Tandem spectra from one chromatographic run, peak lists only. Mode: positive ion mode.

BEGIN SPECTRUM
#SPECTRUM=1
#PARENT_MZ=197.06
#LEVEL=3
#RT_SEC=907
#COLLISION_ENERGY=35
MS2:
(168.9668 26) / (178.9609 100)
END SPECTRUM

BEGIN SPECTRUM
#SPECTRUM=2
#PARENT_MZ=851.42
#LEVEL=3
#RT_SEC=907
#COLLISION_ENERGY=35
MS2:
(346.9586 9) / (437.3403 3) / (509.1799 22) / (526.7831 12) / (527.4487 17) / (671.4407 28)
(689.3458 100) / (731.2744 4) / (791.5046 15)
END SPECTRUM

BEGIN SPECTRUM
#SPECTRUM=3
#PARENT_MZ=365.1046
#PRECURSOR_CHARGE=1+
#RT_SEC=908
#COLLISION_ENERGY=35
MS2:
(185.0442 10) / (203.0392 86) / (245.1217 4) / (246.1960 3) / (274.9615 6) / (277.1247 3)
(305.1888 95) / (347.1531 100) / (356.4361 3)
END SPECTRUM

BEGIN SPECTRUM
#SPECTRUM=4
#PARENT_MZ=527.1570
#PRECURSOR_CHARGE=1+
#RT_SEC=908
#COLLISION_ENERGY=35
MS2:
(347.2140 28) / (365.1787 100) / (467.2424 15) / (509.2792 8)
END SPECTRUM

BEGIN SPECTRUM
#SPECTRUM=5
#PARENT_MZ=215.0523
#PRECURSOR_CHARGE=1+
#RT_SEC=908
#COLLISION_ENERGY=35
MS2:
(115.0978 4) / (129.0522 2) / (145.9498 2) / (157.9081 5) / (169.1100 5) / (169.9397 5)
(173.0937 5) / (183.2040 2) / (187.0743 5) / (196.9702 100)
END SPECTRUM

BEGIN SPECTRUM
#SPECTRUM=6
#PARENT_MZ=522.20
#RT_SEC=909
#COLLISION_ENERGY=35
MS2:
(278.1494 4) / (288.9166 8) / (315.0118 6) / (324.9257 59) / (342.0011 9) / (342.8895 13)
(364.8602 5) / (424.4713 6) / (441.5300 4) / (481.0166 13) / (485.9769 25) / (486.7612 100)
(503.5213 17) / (504.8430 46)
END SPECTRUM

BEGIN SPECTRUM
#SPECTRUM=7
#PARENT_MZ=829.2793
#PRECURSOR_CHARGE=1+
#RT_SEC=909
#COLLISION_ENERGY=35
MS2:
(435.1477 26) / (445.2626 57) / (486.5034 100) / (543.3975 15) / (559.7199 22) / (770.5268 38)
END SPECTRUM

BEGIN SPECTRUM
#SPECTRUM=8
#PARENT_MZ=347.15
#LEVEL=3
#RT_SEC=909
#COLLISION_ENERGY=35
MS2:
(184.9728 72) / (203.1333 55) / (259.2484 9) / (317.2309 100) / (318.9400 36) / (329.0822 13)
END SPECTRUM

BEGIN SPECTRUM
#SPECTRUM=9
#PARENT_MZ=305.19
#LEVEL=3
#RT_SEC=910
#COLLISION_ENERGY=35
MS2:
(143.0159 5) / (145.3301 4) / (184.9462 8) / (245.1353 100) / (274.9838 2) / (287.1154 8)
END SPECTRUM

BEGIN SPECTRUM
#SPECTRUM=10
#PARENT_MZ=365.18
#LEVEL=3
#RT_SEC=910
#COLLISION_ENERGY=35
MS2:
(184.9778 39) / (203.1020 100) / (275.0621 8) / (305.1629 75) / (335.1725 2) / (347.1448 12)
END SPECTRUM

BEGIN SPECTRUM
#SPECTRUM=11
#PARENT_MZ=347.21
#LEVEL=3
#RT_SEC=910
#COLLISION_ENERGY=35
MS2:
(185.0865 100) / (197.0996 5) / (202.9687 2) / (285.0748 4) / (317.1963 5) / (329.1255 5)
END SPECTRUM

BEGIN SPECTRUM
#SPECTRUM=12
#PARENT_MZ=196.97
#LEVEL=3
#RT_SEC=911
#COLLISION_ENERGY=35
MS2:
(136.8638 67) / (151.2292 100) / (179.1708 26)
END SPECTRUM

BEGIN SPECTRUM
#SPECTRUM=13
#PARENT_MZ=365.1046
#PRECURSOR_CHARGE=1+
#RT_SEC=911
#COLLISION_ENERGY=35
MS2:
(185.0979 11) / (203.0911 95) / (245.2610 6) / (274.9892 11) / (305.2034 100) / (335.0790 6)
(347.1221 87)
END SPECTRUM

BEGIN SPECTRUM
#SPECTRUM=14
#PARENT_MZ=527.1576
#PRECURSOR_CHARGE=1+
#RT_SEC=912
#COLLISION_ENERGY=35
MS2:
(347.2584 22) / (365.1556 100) / (467.2924 11) / (509.1988 6)
END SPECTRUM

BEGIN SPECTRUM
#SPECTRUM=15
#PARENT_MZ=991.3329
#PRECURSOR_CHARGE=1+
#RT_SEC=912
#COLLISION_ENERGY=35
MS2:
(487.0086 73) / (648.9764 80) / (769.3595 77) / (971.1045 100)
END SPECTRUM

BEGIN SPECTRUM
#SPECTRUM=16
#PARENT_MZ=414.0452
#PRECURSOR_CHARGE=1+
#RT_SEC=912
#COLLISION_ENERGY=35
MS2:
(188.9889 13) / (301.1461 100) / (302.2276 14) / (306.2059 10) / (324.0024 68) / (348.4319 3)
(349.0964 9) / (367.1334 3) / (367.9388 12) / (372.7108 3) / (377.3289 9) / (378.2061 3)
(395.2532 15) / (396.1768 11)
END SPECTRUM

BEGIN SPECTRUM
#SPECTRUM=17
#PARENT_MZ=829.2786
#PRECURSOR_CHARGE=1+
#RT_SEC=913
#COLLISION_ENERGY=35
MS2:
(242.7593 21) / (246.2588 25) / (275.2278 52) / (327.3579 11) / (476.4362 19) / (486.2120 28)
(579.9681 69) / (667.3969 24) / (691.7255 100) / (775.8644 34) / (792.6193 24) / (811.0301 71)
END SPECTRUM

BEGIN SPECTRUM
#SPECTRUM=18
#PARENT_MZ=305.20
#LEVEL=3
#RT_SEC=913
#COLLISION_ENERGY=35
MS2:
(142.8286 4) / (185.1406 10) / (245.0789 100) / (275.0922 10) / (287.1378 4)
END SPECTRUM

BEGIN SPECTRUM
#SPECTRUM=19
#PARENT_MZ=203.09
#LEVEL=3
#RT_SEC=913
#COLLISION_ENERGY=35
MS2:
(112.7380 100) / (184.7432 36) / (200.8505 42)
END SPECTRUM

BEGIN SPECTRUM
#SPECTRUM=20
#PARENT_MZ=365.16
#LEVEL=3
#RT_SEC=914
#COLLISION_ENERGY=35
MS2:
(185.0143 57) / (202.9752 100) / (275.1950 15) / (305.1523 74) / (347.2097 22)
END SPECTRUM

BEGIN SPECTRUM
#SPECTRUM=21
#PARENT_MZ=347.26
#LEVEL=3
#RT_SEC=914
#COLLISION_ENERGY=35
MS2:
(184.4699 5) / (185.0965 100) / (203.1347 6) / (317.3117 34)
END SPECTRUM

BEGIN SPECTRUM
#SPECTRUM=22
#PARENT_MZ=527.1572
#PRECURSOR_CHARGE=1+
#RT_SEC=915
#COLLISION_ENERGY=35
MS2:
(347.1340 29) / (365.1711 100) / (467.2190 16) / (509.2138 6)
END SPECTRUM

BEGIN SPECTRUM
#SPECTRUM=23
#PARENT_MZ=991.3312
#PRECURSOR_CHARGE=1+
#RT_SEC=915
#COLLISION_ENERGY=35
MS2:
(366.2091 8) / (585.4080 100) / (648.4009 53) / (811.7046 20)
END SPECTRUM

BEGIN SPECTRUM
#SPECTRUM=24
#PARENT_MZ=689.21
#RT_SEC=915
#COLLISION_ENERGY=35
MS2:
(347.2149 26) / (365.1961 13) / (509.3173 55) / (510.3347 2) / (527.2692 100) / (528.2810 6)
(569.3222 2) / (599.1980 3) / (629.3523 38) / (630.4460 4) / (671.3258 8)
END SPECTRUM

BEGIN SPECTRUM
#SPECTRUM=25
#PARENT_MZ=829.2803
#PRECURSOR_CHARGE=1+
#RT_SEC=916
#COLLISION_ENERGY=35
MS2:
(381.1092 22) / (401.4944 37) / (486.5775 42) / (768.6396 29) / (790.3655 35) / (792.8701 37)
(804.4161 100)
END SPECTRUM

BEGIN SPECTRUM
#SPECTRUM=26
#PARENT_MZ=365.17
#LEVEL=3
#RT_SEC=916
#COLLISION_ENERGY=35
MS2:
(169.4756 2) / (185.0635 36) / (203.0320 100) / (275.0471 8) / (305.1466 58) / (347.2353 12)
END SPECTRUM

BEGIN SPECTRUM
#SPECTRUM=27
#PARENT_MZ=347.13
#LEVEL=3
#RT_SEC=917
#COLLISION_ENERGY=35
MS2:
(167.1808 16) / (184.8678 100)
END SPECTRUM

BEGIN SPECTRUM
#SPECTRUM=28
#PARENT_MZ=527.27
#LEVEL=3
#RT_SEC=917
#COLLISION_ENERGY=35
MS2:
(184.8604 3) / (347.1448 50) / (365.2568 100) / (407.3926 4) / (437.1187 9) / (467.2605 18)
(509.2988 3)
END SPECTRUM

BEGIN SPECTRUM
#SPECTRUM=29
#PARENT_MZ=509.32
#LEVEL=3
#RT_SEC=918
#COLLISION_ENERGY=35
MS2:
(185.2610 4) / (275.1176 4) / (347.1733 100)
END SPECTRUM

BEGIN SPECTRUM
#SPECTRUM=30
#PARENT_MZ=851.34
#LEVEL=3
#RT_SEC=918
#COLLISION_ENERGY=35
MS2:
(249.5940 5) / (347.2767 14) / (365.2266 7) / (382.0782 8) / (509.3663 25) / (527.2963 25)
(629.2665 4) / (671.3122 48) / (689.3098 100) / (690.4485 4) / (761.2541 5) / (791.3921 35)
END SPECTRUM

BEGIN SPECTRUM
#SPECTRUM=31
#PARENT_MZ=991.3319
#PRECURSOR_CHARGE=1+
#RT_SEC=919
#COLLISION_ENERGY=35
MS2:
(649.0522 55) / (741.1399 75) / (933.6099 23) / (946.8383 20) / (954.3682 100)
END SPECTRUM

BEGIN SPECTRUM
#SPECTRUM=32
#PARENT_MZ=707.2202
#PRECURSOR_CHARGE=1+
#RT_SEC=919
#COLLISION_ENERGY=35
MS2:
(365.2380 100) / (527.3334 3) / (646.6243 3) / (689.0678 3)
END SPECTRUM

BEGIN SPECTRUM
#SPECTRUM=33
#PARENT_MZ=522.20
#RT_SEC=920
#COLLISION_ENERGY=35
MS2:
(266.2482 4) / (277.0128 5) / (324.8215 80) / (342.2626 12) / (342.8628 20) / (365.2422 6)
(374.1375 5) / (377.4206 7) / (426.1860 13) / (486.7286 100) / (487.5361 6) / (496.6717 6)
(504.0912 40) / (504.8788 38)
END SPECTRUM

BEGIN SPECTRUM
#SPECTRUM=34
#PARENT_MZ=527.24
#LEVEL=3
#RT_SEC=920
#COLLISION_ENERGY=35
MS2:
(305.4585 3) / (347.0868 56) / (347.7029 8) / (365.2020 100) / (467.2608 24) / (509.3407 4)
END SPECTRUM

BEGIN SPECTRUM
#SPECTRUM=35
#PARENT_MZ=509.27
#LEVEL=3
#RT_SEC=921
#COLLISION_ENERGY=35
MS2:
(167.8997 3) / (168.7348 4) / (347.1494 100) / (419.0276 3)
END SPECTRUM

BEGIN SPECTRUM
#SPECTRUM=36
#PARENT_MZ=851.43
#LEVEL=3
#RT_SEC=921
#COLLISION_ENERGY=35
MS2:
(241.9757 2) / (347.3090 5) / (365.2136 3) / (467.5339 3) / (509.2496 18) / (527.2618 27)
(671.3690 44) / (689.3176 100) / (689.9227 3) / (731.0255 2) / (791.3171 28)
END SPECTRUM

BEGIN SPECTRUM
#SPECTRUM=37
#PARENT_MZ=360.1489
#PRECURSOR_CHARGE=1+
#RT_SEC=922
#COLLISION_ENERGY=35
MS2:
(162.9044 4) / (288.8732 3) / (324.8788 100) / (342.2748 9) / (342.9458 9)
END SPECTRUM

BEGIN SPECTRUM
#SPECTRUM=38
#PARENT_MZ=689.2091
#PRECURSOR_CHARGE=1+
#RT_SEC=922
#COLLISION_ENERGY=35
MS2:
(347.2755 17) / (348.2350 3) / (365.1531 8) / (366.2485 4) / (407.1925 3) / (467.7376 2)
(509.3850 51) / (510.4073 4) / (527.2010 100) / (528.2875 5) / (569.1854 3) / (629.2783 34)
(630.4691 3) / (671.2227 3)
END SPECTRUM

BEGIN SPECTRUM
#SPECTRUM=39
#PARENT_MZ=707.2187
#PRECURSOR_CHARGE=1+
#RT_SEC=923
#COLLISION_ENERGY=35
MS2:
(224.9365 4) / (365.1573 100) / (545.1273 7) / (560.9982 10) / (631.2559 2) / (632.7995 11)
(670.8483 2) / (673.9863 8)
END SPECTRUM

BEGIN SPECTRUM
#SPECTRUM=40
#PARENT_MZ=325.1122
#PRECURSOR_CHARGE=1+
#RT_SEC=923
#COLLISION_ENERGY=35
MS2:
(162.8751 3) / (212.1277 3) / (268.1843 100) / (269.2588 27) / (271.0771 5) / (288.7567 16)
(307.0347 3)
END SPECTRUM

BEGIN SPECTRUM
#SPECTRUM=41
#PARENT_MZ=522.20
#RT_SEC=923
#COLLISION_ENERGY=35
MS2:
(307.1779 6) / (325.0573 55) / (342.8198 15) / (366.3475 13) / (377.2388 9) / (402.4211 6)
(424.0462 11) / (426.0881 12) / (461.9036 7) / (486.2082 51) / (486.9069 100) / (502.3755 8)
(504.0499 15) / (504.7632 21)
END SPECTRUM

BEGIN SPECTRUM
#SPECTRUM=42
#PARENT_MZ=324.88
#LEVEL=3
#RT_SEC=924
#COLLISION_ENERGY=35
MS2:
(96.7701 11) / (126.8239 16) / (144.7951 10) / (163.0197 100) / (204.8907 10) / (252.3973 7)
(270.9196 45) / (288.8287 85) / (307.0278 18)
END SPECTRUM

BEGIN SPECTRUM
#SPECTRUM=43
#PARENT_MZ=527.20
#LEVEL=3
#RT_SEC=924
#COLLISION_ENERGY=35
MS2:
(184.8321 3) / (203.2205 4) / (305.4979 2) / (347.1549 42) / (365.2294 100) / (467.2416 32)
(468.2464 3) / (509.3105 6)
END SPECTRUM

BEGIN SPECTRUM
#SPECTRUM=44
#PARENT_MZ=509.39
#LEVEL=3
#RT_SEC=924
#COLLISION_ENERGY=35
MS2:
(184.8956 6) / (191.6201 3) / (347.1901 100)
END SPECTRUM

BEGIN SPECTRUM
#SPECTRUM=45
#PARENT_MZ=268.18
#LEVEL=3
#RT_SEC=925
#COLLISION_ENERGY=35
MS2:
(212.1065 100) / (252.2203 6)
END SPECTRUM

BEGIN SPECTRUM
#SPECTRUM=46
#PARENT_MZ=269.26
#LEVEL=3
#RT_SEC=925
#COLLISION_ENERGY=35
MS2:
(212.1402 20) / (213.1352 100) / (252.9539 3) / (253.6311 3)
END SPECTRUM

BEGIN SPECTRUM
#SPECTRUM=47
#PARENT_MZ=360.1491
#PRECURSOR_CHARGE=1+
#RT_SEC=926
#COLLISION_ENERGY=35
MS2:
(288.8375 3) / (324.9784 100) / (341.9844 9) / (342.8133 11)
END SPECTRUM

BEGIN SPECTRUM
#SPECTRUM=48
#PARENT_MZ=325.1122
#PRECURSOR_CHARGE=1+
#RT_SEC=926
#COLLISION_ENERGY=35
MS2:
(162.8221 3) / (212.1340 4) / (268.1485 100) / (269.1609 28) / (288.9129 12)
END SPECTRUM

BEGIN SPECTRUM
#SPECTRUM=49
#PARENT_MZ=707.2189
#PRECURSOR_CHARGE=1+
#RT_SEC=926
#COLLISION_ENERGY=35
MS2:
(365.1511 100) / (510.4495 2) / (669.3922 2) / (694.0304 2)
END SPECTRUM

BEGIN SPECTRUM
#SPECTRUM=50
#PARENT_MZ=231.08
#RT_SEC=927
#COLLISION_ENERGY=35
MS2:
(140.9778 12) / (142.9823 3) / (153.0790 4) / (167.0234 14) / (184.9700 100) / (186.9462 12)
(195.2010 4) / (201.0834 9) / (213.0540 34) / (214.2169 2)
END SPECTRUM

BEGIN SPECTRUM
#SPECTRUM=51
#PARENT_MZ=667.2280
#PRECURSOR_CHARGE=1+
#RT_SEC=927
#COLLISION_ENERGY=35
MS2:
(325.0417 22) / (362.9621 7) / (365.3324 9) / (450.4683 25) / (485.8749 8) / (486.6746 9)
(505.2533 13) / (567.4330 6) / (569.0986 19) / (582.4890 9) / (586.3299 12) / (594.9939 19)
(630.8220 100) / (648.6345 17)
END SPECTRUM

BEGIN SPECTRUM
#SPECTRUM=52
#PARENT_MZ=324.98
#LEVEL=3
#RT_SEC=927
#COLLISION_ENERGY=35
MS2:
(144.8282 72) / (162.9610 100) / (228.9319 6) / (271.0184 55) / (286.6552 34) / (288.9177 54)
END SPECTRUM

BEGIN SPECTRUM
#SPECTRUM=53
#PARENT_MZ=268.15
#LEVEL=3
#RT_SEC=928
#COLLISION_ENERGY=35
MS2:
(212.0858 100) / (252.1118 7)
END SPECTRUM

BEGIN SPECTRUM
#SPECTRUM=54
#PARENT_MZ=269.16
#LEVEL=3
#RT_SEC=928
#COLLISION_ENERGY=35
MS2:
(212.1266 23) / (213.1539 100) / (253.1468 7)
END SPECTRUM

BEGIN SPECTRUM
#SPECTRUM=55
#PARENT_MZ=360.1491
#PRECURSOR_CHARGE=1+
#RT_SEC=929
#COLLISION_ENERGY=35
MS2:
(162.8590 4) / (288.7437 5) / (324.3738 13) / (324.9822 100) / (341.1778 3) / (342.2776 15)
(343.0295 3)
END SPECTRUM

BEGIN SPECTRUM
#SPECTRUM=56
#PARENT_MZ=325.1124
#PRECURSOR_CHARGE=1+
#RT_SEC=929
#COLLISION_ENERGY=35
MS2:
(212.1344 4) / (258.8668 3) / (268.1911 100) / (269.2063 30) / (271.0834 6) / (288.3613 6)
(288.9918 19) / (307.1647 4)
END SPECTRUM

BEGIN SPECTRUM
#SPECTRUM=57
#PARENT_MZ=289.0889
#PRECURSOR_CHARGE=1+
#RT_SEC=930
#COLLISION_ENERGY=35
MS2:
(145.0056 2) / (171.0145 3) / (189.0731 100) / (229.1234 3) / (230.9767 3) / (241.1541 3)
(243.0075 2) / (252.9948 4) / (271.1749 93) / (272.1564 3) / (280.0816 45)
END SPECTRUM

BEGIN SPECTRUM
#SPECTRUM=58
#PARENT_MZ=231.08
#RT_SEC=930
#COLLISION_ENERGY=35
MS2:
(57.0764 3) / (118.9229 5) / (120.0218 3) / (133.1306 2) / (140.9870 14) / (145.0303 4)
(167.0704 2) / (184.8984 100) / (188.8970 6) / (210.2500 3) / (213.0234 28) / (214.1381 7)
END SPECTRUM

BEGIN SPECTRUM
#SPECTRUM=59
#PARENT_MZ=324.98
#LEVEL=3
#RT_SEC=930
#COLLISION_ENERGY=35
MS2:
(126.9063 23) / (144.9476 22) / (162.8334 100) / (252.9026 14) / (270.9857 51) / (279.0811 2)
(288.9448 71)
END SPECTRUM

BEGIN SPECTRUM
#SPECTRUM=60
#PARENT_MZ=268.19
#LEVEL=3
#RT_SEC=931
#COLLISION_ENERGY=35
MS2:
(212.0938 100) / (252.2409 5) / (253.3003 2)
END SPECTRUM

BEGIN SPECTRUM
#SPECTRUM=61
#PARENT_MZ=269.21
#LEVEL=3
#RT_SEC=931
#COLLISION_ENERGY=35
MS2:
(212.1009 32) / (213.0384 100) / (225.1568 2) / (253.2670 14)
END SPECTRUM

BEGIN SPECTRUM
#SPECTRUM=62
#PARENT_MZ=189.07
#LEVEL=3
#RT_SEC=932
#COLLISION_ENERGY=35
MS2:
(115.7392 86) / (170.9475 100)
END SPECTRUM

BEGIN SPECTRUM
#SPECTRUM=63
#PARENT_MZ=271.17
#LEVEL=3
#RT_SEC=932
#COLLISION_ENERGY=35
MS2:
(145.1648 95) / (178.9189 48) / (206.9977 51) / (233.2537 46) / (235.0146 26) / (240.5660 34)
(253.2171 100)
END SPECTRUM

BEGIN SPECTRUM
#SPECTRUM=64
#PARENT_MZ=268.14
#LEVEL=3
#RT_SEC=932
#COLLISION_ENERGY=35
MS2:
(212.1173 100) / (252.1354 4)
END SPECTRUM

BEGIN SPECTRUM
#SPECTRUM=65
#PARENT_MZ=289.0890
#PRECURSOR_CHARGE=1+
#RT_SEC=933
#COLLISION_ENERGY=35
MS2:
(127.0685 2) / (144.8118 2) / (189.0784 100) / (199.0903 4) / (243.1280 2) / (253.2477 4)
(271.1045 86) / (280.0259 31)
END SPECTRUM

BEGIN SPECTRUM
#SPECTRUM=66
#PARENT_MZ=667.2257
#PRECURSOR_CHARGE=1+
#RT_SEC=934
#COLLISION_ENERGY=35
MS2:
(325.1110 100) / (399.1760 32) / (399.9705 35) / (423.3774 20) / (438.2297 18) / (485.3657 36)
(487.0831 54) / (527.1615 58) / (535.9758 21) / (547.1263 92) / (563.0782 32) / (630.7894 39)
(648.0822 26) / (648.8503 51)
END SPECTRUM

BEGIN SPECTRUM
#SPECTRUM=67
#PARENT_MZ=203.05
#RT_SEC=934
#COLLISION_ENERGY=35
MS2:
(112.9932 48) / (116.0439 3) / (142.8633 17) / (144.9492 9) / (147.0919 10) / (157.0382 48)
(158.9945 4) / (161.0163 10) / (166.8511 10) / (175.1747 5) / (185.0018 100) / (186.1702 12)
END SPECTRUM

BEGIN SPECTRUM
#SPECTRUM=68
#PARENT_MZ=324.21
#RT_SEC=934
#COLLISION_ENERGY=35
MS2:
(212.1278 3) / (268.1591 100)
END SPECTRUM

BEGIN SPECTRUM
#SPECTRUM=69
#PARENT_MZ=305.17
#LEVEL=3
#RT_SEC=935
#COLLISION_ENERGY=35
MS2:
(142.8873 4) / (184.8952 7) / (203.1158 4) / (245.0998 100) / (275.1275 4) / (286.9973 7)
END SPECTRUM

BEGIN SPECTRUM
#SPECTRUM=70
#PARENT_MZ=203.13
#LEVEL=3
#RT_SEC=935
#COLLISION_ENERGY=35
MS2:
(116.1262 36) / (142.9509 100) / (185.0956 44)
END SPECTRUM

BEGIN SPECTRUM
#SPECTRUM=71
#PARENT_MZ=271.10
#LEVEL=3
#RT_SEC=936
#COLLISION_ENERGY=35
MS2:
(179.0148 30) / (207.0108 14) / (242.9815 100)
END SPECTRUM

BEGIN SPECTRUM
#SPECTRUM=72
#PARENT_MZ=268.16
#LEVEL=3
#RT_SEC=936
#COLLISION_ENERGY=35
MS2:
(212.0564 100) / (252.2365 6)
END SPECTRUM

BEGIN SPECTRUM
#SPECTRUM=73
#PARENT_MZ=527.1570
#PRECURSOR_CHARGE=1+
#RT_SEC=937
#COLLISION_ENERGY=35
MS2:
(347.1441 31) / (365.2358 100) / (366.0807 2) / (467.2665 21) / (468.2018 2) / (509.3166 10)
END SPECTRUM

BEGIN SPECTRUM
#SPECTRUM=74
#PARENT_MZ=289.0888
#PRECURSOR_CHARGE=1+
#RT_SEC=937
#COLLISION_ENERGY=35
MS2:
(145.0581 5) / (170.9621 9) / (189.1101 100) / (190.0261 2) / (199.0594 7) / (262.0839 3)
(271.1551 89) / (279.9679 37)
END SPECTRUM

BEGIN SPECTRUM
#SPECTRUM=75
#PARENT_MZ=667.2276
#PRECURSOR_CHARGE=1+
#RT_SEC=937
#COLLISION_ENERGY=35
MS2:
(283.2590 13) / (306.0132 19) / (325.1299 70) / (487.0519 56) / (536.6389 25) / (574.5593 67)
(595.0915 25) / (621.0165 26) / (631.3084 30) / (646.8879 25) / (648.7581 100)
END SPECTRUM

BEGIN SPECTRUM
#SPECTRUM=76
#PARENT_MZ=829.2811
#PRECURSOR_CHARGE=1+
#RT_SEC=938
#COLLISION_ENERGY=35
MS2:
(487.0369 96) / (505.0151 100) / (569.4817 38) / (747.9623 63) / (780.4636 72)
END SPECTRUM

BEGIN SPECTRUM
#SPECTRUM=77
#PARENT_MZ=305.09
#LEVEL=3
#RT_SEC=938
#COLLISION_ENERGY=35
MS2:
(185.0928 7) / (202.7699 4) / (245.0378 100) / (274.9596 4) / (287.0437 7)
END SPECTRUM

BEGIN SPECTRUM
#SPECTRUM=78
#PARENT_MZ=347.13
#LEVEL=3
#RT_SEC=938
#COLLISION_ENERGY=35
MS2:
(122.9098 27) / (167.0423 46) / (185.1833 27) / (203.1476 67) / (273.1424 27) / (316.9233 100)
(329.3221 45)
END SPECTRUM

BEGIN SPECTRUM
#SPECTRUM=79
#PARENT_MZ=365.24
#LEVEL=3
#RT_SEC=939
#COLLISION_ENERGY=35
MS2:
(185.0255 53) / (203.0512 100) / (204.1726 2) / (275.1351 12) / (305.1812 64) / (335.2764 2)
(347.2712 14)
END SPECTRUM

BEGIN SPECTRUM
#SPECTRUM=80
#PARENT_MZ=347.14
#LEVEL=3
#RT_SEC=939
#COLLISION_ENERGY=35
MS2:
(184.9940 100) / (245.3867 4) / (287.3033 5) / (292.9859 6) / (304.5800 4) / (311.1270 2)
(328.9412 7)
END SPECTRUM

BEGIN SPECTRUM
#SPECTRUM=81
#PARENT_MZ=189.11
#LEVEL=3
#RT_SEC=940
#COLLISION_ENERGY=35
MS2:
(141.0734 100)
END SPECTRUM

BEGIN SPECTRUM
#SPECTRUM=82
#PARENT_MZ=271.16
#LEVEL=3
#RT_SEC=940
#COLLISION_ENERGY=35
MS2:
(98.9496 34) / (126.9575 41) / (152.8894 61) / (171.0867 66) / (189.9394 62) / (199.1752 19)
(207.0425 81) / (217.1764 22) / (225.0013 27) / (228.9922 43) / (234.7558 55) / (241.0682 41)
(242.9452 100) / (253.1840 47)
END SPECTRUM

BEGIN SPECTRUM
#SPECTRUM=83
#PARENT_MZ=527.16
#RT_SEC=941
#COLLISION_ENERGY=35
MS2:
(347.1807 33) / (365.1749 100) / (366.2679 2) / (467.2234 18) / (509.3470 9)
END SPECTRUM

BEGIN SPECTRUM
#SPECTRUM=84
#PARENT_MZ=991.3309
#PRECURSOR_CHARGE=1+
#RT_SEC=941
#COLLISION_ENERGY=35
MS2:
(301.4638 76) / (612.2715 100) / (820.7008 58) / (845.2606 58)
END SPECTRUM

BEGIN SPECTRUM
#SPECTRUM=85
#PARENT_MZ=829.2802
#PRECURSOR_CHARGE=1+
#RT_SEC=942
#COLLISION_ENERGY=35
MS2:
(368.1608 51) / (487.4005 50) / (527.5084 88) / (649.0883 57) / (664.9704 57) / (690.4736 54)
(712.9478 100) / (720.5528 59) / (754.8212 36)
END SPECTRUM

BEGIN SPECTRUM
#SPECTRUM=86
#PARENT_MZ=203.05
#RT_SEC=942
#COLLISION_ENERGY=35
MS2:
(111.9984 11) / (112.9808 70) / (142.9145 40) / (155.0002 10) / (157.0789 71) / (159.0689 13)
(173.0775 5) / (173.9733 5) / (174.8196 17) / (185.0164 100) / (185.9552 6)
END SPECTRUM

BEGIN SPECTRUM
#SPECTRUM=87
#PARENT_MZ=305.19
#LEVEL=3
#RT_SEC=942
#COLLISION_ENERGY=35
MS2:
(245.0978 100) / (275.0860 5) / (287.0626 2)
END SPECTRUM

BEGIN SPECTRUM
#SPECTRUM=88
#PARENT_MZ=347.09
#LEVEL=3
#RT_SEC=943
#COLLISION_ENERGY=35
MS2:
(124.7963 5) / (185.0189 100) / (203.0112 77) / (248.8174 24) / (272.9843 17) / (287.1906 34)
(317.0934 58)
END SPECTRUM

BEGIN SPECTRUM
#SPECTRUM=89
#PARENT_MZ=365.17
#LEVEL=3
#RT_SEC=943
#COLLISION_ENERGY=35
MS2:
(185.0375 27) / (203.0472 100) / (245.2106 2) / (274.9630 8) / (304.1028 2) / (305.1891 56)
(347.1453 21)
END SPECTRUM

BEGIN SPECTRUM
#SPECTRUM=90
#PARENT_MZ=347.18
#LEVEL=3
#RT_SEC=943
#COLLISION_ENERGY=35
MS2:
(185.0474 100)
END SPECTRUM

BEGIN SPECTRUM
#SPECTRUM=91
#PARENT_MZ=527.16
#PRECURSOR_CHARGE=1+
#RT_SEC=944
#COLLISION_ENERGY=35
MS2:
(347.1849 37) / (365.2384 100) / (407.2985 3) / (437.3054 3) / (467.2905 21) / (509.2921 6)
END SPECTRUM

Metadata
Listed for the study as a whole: food metagenome, blank sample
Mass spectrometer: LTQ-FT (Thermo Fisher Scientific)
Run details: food: Bread; organism: food metagenome
Project: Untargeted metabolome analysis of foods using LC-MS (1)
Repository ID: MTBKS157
